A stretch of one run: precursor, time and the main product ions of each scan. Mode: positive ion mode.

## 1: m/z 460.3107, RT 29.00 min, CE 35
intense [> 50 %]: 415.2018
moderate [15–50 %]: 416.2716
faint [≤ 15 %]: 177.0267	221.0132	309.0324	327.3126	371.3023

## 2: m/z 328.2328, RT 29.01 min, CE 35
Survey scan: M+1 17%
intense [> 50 %]: 283.1452
faint [≤ 15 %]: 284.2645

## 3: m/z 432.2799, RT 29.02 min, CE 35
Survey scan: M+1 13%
intense [> 50 %]: 415.1599
moderate [15–50 %]: 416.2699

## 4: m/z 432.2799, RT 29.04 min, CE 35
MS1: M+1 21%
intense [> 50 %]: 415.1911
moderate [15–50 %]: 416.2051

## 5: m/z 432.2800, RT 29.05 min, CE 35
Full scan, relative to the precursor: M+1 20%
intense [> 50 %]: 415.1801
moderate [15–50 %]: 416.2731

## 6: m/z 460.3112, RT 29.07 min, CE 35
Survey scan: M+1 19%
intense [> 50 %]: 415.2069
moderate [15–50 %]: 416.2664
faint [≤ 15 %]: 177.1101	221.0386	264.9600	309.1024	327.2047	371.2218

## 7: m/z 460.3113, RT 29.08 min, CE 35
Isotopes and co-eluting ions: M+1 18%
intense [> 50 %]: 415.2015
moderate [15–50 %]: 416.2545
faint [≤ 15 %]: 177.1178	264.9382	309.0433	327.2533	371.2970

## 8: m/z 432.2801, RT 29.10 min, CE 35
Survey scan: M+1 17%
intense [> 50 %]: 415.2000
moderate [15–50 %]: 416.1735

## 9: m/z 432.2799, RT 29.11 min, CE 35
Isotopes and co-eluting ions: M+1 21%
intense [> 50 %]: 415.1565
moderate [15–50 %]: 416.1939

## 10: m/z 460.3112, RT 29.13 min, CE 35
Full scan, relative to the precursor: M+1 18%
intense [> 50 %]: 415.2104
moderate [15–50 %]: 416.2867
faint [≤ 15 %]: 133.1378	177.1682	221.0208	265.1153	309.0930	327.2589	371.3184

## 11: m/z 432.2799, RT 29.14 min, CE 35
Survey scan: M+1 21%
intense [> 50 %]: 415.1455
moderate [15–50 %]: 416.2420

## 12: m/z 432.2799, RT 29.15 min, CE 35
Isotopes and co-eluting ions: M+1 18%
intense [> 50 %]: 415.1795
moderate [15–50 %]: 416.2550

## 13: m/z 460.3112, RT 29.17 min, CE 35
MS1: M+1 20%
intense [> 50 %]: 415.1646
moderate [15–50 %]: 416.2895
faint [≤ 15 %]: 176.9964	221.1525	309.1093	327.2406	371.2813

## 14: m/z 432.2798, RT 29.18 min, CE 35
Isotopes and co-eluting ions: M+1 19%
intense [> 50 %]: 415.1667
moderate [15–50 %]: 416.2764

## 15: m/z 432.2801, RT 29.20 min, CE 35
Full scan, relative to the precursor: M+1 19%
intense [> 50 %]: 415.2167
moderate [15–50 %]: 416.2753

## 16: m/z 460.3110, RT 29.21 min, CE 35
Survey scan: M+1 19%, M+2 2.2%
intense [> 50 %]: 415.1795
moderate [15–50 %]: 416.2051
faint [≤ 15 %]: 177.2075	221.0867	309.2563	327.2542	371.2423

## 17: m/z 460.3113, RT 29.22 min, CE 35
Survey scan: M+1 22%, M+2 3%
intense [> 50 %]: 415.1833
faint [≤ 15 %]: 177.0986	221.0551	264.9615	309.0897	327.1832	371.2702	416.1703

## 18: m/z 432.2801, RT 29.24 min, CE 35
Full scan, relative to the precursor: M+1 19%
intense [> 50 %]: 415.1469
moderate [15–50 %]: 416.1703

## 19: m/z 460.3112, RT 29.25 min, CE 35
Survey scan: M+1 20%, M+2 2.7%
intense [> 50 %]: 415.1935
moderate [15–50 %]: 416.2606
faint [≤ 15 %]: 177.1476	220.9986	309.2017	327.2249	371.1976

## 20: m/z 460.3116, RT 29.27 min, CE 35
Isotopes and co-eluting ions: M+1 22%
intense [> 50 %]: 415.1633
faint [≤ 15 %]: 133.0656	177.1473	221.0311	309.2664	327.1778	371.2214	416.1803

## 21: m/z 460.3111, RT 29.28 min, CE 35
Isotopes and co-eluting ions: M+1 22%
intense [> 50 %]: 415.2106
moderate [15–50 %]: 416.2028
faint [≤ 15 %]: 177.0927	221.0526	309.0589	327.2758	371.3442

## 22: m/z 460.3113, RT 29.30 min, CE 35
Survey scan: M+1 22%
intense [> 50 %]: 415.1984
moderate [15–50 %]: 416.2078
faint [≤ 15 %]: 177.1547	221.0062	327.3205	371.2157	397.0482

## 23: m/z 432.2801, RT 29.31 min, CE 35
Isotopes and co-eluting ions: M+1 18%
intense [> 50 %]: 415.1955
moderate [15–50 %]: 416.2614

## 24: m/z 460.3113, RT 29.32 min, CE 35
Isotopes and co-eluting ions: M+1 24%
intense [> 50 %]: 415.2216
faint [≤ 15 %]: 177.0559	220.9857	309.1009	327.3135	371.2954	397.0609	416.2381

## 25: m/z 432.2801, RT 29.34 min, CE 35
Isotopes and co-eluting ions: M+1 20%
intense [> 50 %]: 415.2118
moderate [15–50 %]: 416.2042

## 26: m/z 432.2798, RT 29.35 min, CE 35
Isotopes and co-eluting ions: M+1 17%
intense [> 50 %]: 415.1804
faint [≤ 15 %]: 416.2611

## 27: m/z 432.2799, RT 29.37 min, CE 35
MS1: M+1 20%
intense [> 50 %]: 415.1956
moderate [15–50 %]: 416.2750

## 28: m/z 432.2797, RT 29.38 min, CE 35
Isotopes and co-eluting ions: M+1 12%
intense [> 50 %]: 415.1752
moderate [15–50 %]: 416.1865

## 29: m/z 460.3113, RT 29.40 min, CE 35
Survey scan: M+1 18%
intense [> 50 %]: 415.1815
moderate [15–50 %]: 416.3072
faint [≤ 15 %]: 177.0833	221.0928	309.1649	327.2737	371.3318

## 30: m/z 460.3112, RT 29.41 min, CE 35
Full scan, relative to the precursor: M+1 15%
intense [> 50 %]: 415.1900
moderate [15–50 %]: 416.2731
faint [≤ 15 %]: 177.0858	220.9991	265.0519	309.0234	327.2560	371.1552

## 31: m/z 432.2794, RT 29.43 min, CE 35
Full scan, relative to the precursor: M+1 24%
intense [> 50 %]: 415.1568
moderate [15–50 %]: 416.1562

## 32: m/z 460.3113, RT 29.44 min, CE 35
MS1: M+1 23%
intense [> 50 %]: 415.1819
moderate [15–50 %]: 416.1553
faint [≤ 15 %]: 177.1300	221.0867	309.1158	327.1745	371.1825

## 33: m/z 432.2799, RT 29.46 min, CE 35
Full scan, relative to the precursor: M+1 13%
intense [> 50 %]: 415.1373
moderate [15–50 %]: 416.2654

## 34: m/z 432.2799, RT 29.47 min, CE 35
intense [> 50 %]: 415.1709
moderate [15–50 %]: 416.1905

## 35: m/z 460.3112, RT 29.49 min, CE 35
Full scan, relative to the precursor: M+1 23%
intense [> 50 %]: 415.2095
moderate [15–50 %]: 416.1962
faint [≤ 15 %]: 177.0863	221.1417	265.2039	309.2047	327.2635	371.2192

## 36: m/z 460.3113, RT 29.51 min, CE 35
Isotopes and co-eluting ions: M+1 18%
intense [> 50 %]: 415.2025
moderate [15–50 %]: 416.3259
faint [≤ 15 %]: 177.0638	327.1714	371.3170

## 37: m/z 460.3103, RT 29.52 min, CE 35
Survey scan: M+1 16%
intense [> 50 %]: 415.2089
moderate [15–50 %]: 416.2966
faint [≤ 15 %]: 177.0055	221.0454	309.0552	327.2576	371.2470	397.1137

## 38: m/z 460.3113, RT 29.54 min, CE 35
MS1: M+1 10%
intense [> 50 %]: 415.1825
moderate [15–50 %]: 416.2227
faint [≤ 15 %]: 177.1125	221.1546	309.1417	327.2523	371.2743

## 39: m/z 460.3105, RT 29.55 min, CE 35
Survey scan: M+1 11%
intense [> 50 %]: 415.1985
moderate [15–50 %]: 416.1954
faint [≤ 15 %]: 177.1865	221.1876	327.2249	371.2812

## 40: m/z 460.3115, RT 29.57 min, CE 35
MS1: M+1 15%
intense [> 50 %]: 415.1821
moderate [15–50 %]: 416.1689
faint [≤ 15 %]: 177.0320	221.1886	308.9756	327.2277	371.1872

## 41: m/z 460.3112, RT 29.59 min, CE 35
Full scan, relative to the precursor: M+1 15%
intense [> 50 %]: 415.1337
moderate [15–50 %]: 416.2571
faint [≤ 15 %]: 176.9917	221.0085	309.1105	327.2226	371.2650

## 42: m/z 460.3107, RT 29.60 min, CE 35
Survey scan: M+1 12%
intense [> 50 %]: 415.2386
moderate [15–50 %]: 416.2593
faint [≤ 15 %]: 177.0621	221.1225	309.1467	327.2001	371.2260

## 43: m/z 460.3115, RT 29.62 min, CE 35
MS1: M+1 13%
intense [> 50 %]: 415.1571
moderate [15–50 %]: 416.1832
faint [≤ 15 %]: 177.1304	221.0975	265.0709	309.0432	327.2072	371.2058

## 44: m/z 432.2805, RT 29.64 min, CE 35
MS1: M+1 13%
intense [> 50 %]: 415.2009
moderate [15–50 %]: 416.1803

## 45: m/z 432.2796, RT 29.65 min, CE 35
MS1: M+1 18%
intense [> 50 %]: 415.1670
moderate [15–50 %]: 416.2380

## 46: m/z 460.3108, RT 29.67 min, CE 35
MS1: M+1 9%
intense [> 50 %]: 415.1614
moderate [15–50 %]: 416.1931
faint [≤ 15 %]: 177.0728	221.0517	327.1905	371.2162

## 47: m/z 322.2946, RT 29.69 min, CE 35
intense [> 50 %]: 277.0767	280.9104
moderate [15–50 %]: 156.0927	249.0717	265.0045	268.9527	274.9925	276.0285	279.9270	282.1104	286.0651	303.1877	304.0755	304.9967
faint [≤ 15 %]: 193.0828	207.0474	217.2109	239.7742	259.7356	263.1198	297.8018	298.8515

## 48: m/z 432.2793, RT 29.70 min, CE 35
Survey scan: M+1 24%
intense [> 50 %]: 415.1697
moderate [15–50 %]: 416.1991

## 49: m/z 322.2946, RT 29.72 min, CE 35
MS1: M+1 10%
intense [> 50 %]: 275.0370	277.0027	279.8983	280.9694
moderate [15–50 %]: 249.2318	250.1618	276.0342	282.0505	293.9659	302.3658	303.3044	304.3024	305.2443
faint [≤ 15 %]: 149.1698	204.9913	209.0702	233.1178	245.0972	258.8559	267.2160	279.0647	285.2678

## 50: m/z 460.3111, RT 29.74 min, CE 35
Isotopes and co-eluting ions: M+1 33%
intense [> 50 %]: 415.1576
moderate [15–50 %]: 416.1581
faint [≤ 15 %]: 177.1206	221.0555	309.0465	327.1838	371.1557	397.0635

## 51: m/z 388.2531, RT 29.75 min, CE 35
intense [> 50 %]: 371.2413
faint [≤ 15 %]: 372.2322

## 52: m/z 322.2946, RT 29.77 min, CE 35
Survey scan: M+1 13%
intense [> 50 %]: 274.9877	277.1400	280.0287	280.9277	282.0231	303.0685	305.0886
moderate [15–50 %]: 149.1691	156.1875	190.8226	207.1715	221.2043	249.1004	249.8864	259.1430	276.1734	278.2354	287.0372	297.7373
faint [≤ 15 %]: 212.9757	279.3073	309.3536

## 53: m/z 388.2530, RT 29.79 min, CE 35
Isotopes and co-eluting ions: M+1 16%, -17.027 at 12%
intense [> 50 %]: 371.2192
faint [≤ 15 %]: 372.2745

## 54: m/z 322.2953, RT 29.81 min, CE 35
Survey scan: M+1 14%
intense [> 50 %]: 274.9889	277.2057	279.8950
moderate [15–50 %]: 149.1538	191.0832	249.1259	266.1011	276.1662	280.8630	281.9252	287.0435	302.9977	304.1492	304.9406
faint [≤ 15 %]: 155.9004	171.0914	231.1916	259.0879	260.1948	285.3328	294.9530	299.0620

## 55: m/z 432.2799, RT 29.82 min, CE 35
intense [> 50 %]: 415.1390
moderate [15–50 %]: 416.2632

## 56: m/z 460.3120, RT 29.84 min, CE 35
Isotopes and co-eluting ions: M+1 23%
intense [> 50 %]: 415.1855
moderate [15–50 %]: 416.3023
faint [≤ 15 %]: 177.0990	221.0477	265.1363	309.0374	327.3381

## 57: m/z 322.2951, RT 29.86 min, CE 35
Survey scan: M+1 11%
intense [> 50 %]: 276.9709	279.8224	281.0485
moderate [15–50 %]: 149.0561	193.1079	249.1943	260.9348	275.0054	275.9307	281.9179	302.7708	305.1343
faint [≤ 15 %]: 125.1517	155.0869	191.1340	206.9245	282.7804	285.6865	287.0124	298.3721	304.2829	312.2803

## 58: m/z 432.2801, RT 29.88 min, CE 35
intense [> 50 %]: 415.1982
moderate [15–50 %]: 416.1882

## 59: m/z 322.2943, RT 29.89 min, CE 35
intense [> 50 %]: 274.9449	275.9510	277.1285	280.0042	281.0473	304.7758
moderate [15–50 %]: 249.0120	265.1224	277.9916	281.9283	303.1220
faint [≤ 15 %]: 171.1384	218.2572	233.0372	259.2195	266.1472	279.0854	287.2869	294.1719	296.8910	297.8985	309.7028

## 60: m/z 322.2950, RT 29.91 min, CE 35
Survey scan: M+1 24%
intense [> 50 %]: 275.0779	276.0388	277.0736	280.1093	280.9784	282.0215	303.1901
moderate [15–50 %]: 191.0457	249.1935	278.1370	279.2759	304.2762	305.1585
faint [≤ 15 %]: 129.9947	193.2081	245.1750	261.2085	269.2947	285.1099	286.2281	287.0983	295.2851

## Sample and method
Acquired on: LTQ-FT (Thermo Fisher Scientific)
Sample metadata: blank injection
Dataset: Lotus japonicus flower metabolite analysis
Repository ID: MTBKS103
